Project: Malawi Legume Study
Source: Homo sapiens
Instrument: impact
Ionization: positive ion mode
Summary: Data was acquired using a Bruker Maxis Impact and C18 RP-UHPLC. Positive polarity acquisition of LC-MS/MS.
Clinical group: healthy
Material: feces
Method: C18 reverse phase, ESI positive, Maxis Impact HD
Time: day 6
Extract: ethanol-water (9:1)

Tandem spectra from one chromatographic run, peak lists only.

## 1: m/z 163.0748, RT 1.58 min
high [50-100%] at m/z 84.0816 / 87.0446 / 99.0478 / 105.0308 / 119.9980 / 125.1000 / 139.9834 / 140.0403 / 142.9754 / 144.0499 / 148.0382 / 160.0447.
mid [15-50%] at m/z 128.9920 / 145.0621.

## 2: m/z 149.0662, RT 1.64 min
high [50-100%] at m/z 105.0339.
mid [15-50%] at m/z 135.0438.
low [0-15%] at m/z 78.9994 / 82.0128 / 127.0025 / 132.0020 / 146.0330.

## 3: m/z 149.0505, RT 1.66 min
high [50-100%] at m/z 105.0330.
low [0-15%] at m/z 104.0485 / 114.0637 / 115.9988 / 131.0915.

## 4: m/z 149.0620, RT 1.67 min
high [50-100%] at m/z 149.0600.
mid [15-50%] at m/z 105.0343.
low [0-15%] at m/z 105.0075 / 106.0386 / 127.0385 / 130.0506 / 130.0867 / 130.9662 / 132.0030 / 132.0793.

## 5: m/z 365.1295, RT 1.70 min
high [50-100%] at m/z 275.0200 / 295.0913 / 323.9695 / 337.2185 / 350.0099.
mid [15-50%] at m/z 136.0628 / 149.0313 / 215.0258 / 236.8699 / 242.0280 / 243.1024 / 247.0864 / 266.9823 / 288.0104 / 288.9240 / 356.8768 / 363.1390.

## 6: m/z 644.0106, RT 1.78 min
high [50-100%] at m/z 644.0107.
low [0-15%] at m/z 149.0597 / 158.9286 / 183.0041 / 267.0531 / 308.9193 / 337.1868 / 343.8974 / 390.0010 / 428.9182 / 434.4564 / 473.0656 / 513.9750 / 573.8944 / 602.0220 / 622.0290 / 640.9886 / 641.5234.

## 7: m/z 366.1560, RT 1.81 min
high [50-100%] at m/z 95.0845 / 100.0761 / 111.1151 / 116.0729 / 126.1175 / 137.0616 / 192.9834 / 193.9787 / 222.0565 / 225.0689 / 236.1304 / 260.0411 / 322.8895 / 338.9161 / 340.2229 / 350.2925 / 350.9663 / 364.0853.

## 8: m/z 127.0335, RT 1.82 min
high [50-100%] at m/z 84.9603.
mid [15-50%] at m/z 81.0323 / 88.0215 / 103.0022 / 108.0489 / 109.0351 / 110.0467.
low [0-15%] at m/z 84.8757 / 102.9666.

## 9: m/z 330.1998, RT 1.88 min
high [50-100%] at m/z 149.0607.
mid [15-50%] at m/z 183.1472.
low [0-15%] at m/z 110.0710 / 110.1022 / 150.0651 / 207.0056 / 215.1431 / 217.0344 / 243.0346 / 247.0083 / 255.9199 / 265.0175 / 282.0960 / 302.9550 / 305.0121 / 312.3029 / 315.1243 / 330.2026.

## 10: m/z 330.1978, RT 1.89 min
high [50-100%] at m/z 149.0595.
mid [15-50%] at m/z 86.0943.
low [0-15%] at m/z 102.9715 / 105.0353 / 150.0631 / 156.0745 / 168.0358 / 183.1498 / 211.1451 / 241.0497 / 330.1984.

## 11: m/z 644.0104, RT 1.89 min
high [50-100%] at m/z 644.0150.
low [0-15%] at m/z 317.8132 / 327.1799 / 373.1809 / 406.8834 / 434.1468 / 465.9629 / 486.9465 / 491.7915 / 499.9656 / 508.4062 / 524.4989 / 553.2004 / 602.0119 / 610.5841 / 617.9716 / 622.9523 / 641.0043.

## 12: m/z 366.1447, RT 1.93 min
high [50-100%] at m/z 193.1066 / 196.0277 / 245.1020 / 249.0335 / 262.1115 / 287.0160 / 291.0418 / 304.8921 / 337.2066.
mid [15-50%] at m/z 99.9819 / 120.0815 / 125.0219 / 210.9498 / 226.9529 / 243.0972 / 275.1530 / 345.8872 / 364.2115.

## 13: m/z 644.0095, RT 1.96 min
high [50-100%] at m/z 644.0093.
low [0-15%] at m/z 337.1137 / 338.1152 / 348.9351 / 359.1426 / 367.9037 / 391.9352 / 407.0474 / 435.9891 / 467.7626 / 472.2280 / 549.9797 / 576.5148 / 595.5927 / 602.0269 / 622.0292 / 641.0088 / 641.5104.

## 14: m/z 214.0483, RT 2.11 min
high [50-100%] at m/z 214.0461.
low [0-15%] at m/z 93.0717 / 99.0394 / 102.9701 / 133.8774 / 147.0623 / 147.0848 / 158.9292 / 162.9087 / 164.0045 / 172.0987 / 188.9424 / 191.9910.

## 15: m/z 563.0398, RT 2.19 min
high [50-100%] at m/z 293.0141.
mid [15-50%] at m/z 271.0298 / 294.0193.
low [0-15%] at m/z 253.9864 / 254.9852 / 276.8135 / 292.9499 / 294.2064 / 311.0252 / 334.0340 / 337.1135 / 338.1146 / 360.9305 / 363.0098 / 386.0010 / 431.4950 / 463.5107 / 467.0551.

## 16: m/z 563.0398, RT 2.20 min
high [50-100%] at m/z 293.0157.
mid [15-50%] at m/z 271.0297 / 294.0124 / 337.0993.
low [0-15%] at m/z 112.0917 / 229.9825 / 302.0264 / 308.9646 / 312.0361 / 313.0389 / 345.0080 / 400.8781 / 404.0329 / 430.6622 / 471.0162 / 471.2009 / 498.9674 / 520.5196.

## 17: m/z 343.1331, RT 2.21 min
high [50-100%] at m/z 163.0763.
mid [15-50%] at m/z 105.0348 / 151.0667 / 164.0777 / 214.0662 / 219.0261 / 240.0051 / 281.1825 / 317.0747.
low [0-15%] at m/z 75.0522 / 156.0099 / 172.9546 / 206.0997 / 271.0370 / 282.1169 / 297.1075 / 313.9809 / 324.2018.

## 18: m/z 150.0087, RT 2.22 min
high [50-100%] at m/z 105.0326 / 131.9996.
mid [15-50%] at m/z 88.0135 / 122.0055 / 126.9727 / 133.0734 / 146.9747.

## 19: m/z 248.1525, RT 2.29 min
high [50-100%] at m/z 225.0914.
mid [15-50%] at m/z 155.1164 / 229.2030 / 248.1538.
low [0-15%] at m/z 84.0818 / 91.0533 / 113.0703 / 119.0502 / 120.0586 / 129.1389 / 156.1222 / 182.0736 / 210.0676 / 212.1751 / 226.0966.

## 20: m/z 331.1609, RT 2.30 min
high [50-100%] at m/z 149.0587.
mid [15-50%] at m/z 105.0324.
low [0-15%] at m/z 132.0340 / 150.0643 / 215.0210 / 218.1563 / 235.0576 / 238.0390 / 260.1660 / 316.9812 / 331.1638.

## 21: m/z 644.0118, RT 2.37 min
high [50-100%] at m/z 644.0135.
mid [15-50%] at m/z 641.0070.
low [0-15%] at m/z 149.0629 / 242.9238 / 267.0462 / 271.0474 / 301.0763 / 303.0103 / 343.8864 / 365.1425 / 419.9485 / 448.5329 / 475.0163 / 496.3201 / 532.0079 / 567.2119 / 586.9516 / 641.5084.

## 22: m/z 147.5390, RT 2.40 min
high [50-100%] at m/z 105.0317.
mid [15-50%] at m/z 86.0626 / 97.0305 / 104.0459 / 113.0352 / 117.0212 / 121.0650 / 124.0310 / 130.0846 / 131.0353 / 142.9968 / 145.0315.

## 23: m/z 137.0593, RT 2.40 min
high [50-100%] at m/z 137.0603.
mid [15-50%] at m/z 122.0328.
low [0-15%] at m/z 97.0145 / 124.0269.

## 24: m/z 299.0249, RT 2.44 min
high [50-100%] at m/z 299.0265.
mid [15-50%] at m/z 184.0043.
low [0-15%] at m/z 93.0337 / 136.0365 / 136.0638 / 148.0522 / 149.1341 / 168.9513 / 175.1148 / 178.1150 / 185.0965 / 202.0102 / 219.0370 / 239.2450 / 257.2502 / 259.0925 / 261.2247 / 273.9734.

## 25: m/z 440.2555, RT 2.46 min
high [50-100%] at m/z 440.2520.
mid [15-50%] at m/z 147.0452 / 206.1195 / 294.2154.
low [0-15%] at m/z 107.0485 / 122.0618 / 177.0601 / 207.1232 / 221.1229 / 228.9053 / 242.0396 / 277.1718 / 295.2173 / 296.1051 / 315.0519 / 355.7114 / 372.8679 / 406.9820.

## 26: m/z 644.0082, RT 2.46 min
high [50-100%] at m/z 644.0127.
low [0-15%] at m/z 126.0515 / 267.9946 / 314.9512 / 334.1093 / 342.2439 / 371.1350 / 376.8940 / 379.3592 / 448.4817 / 473.1468 / 485.4817 / 503.0408 / 527.5723 / 544.8790 / 545.0155 / 567.1819 / 641.0092.

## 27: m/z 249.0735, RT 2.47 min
high [50-100%] at m/z 249.0731.
low [0-15%] at m/z 97.9661 / 155.1169 / 161.0579 / 164.0480 / 175.0719 / 178.9870 / 190.0579 / 193.0559 / 205.0746 / 206.0163 / 210.0994 / 215.0216 / 220.0615 / 225.0399 / 238.9707 / 239.0604 / 239.1356.

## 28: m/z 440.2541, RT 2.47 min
high [50-100%] at m/z 206.1181 / 440.2490.
mid [15-50%] at m/z 147.0442 / 277.1959 / 294.2167.
low [0-15%] at m/z 119.0467 / 148.0467 / 149.0635 / 160.0686 / 207.1201 / 278.1938 / 291.1487 / 301.0590 / 325.1091 / 357.1076 / 368.1122 / 376.9981 / 438.0786.

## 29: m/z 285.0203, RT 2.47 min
high [50-100%] at m/z 156.0116.
mid [15-50%] at m/z 92.0484 / 108.0460 / 285.0241.
low [0-15%] at m/z 95.0840 / 120.0598 / 130.0126 / 227.0248 / 257.0499 / 261.0540 / 266.0570 / 269.0576 / 280.7910.

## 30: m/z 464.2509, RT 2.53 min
high [50-100%] at m/z 464.2511.
mid [15-50%] at m/z 462.2389.
low [0-15%] at m/z 105.0485 / 155.0601 / 158.0995 / 159.0067 / 203.0182 / 205.1495 / 261.9200 / 292.3643 / 327.0471 / 332.9334 / 335.0445 / 343.7337 / 351.0079 / 376.1524 / 414.1785 / 462.2762.
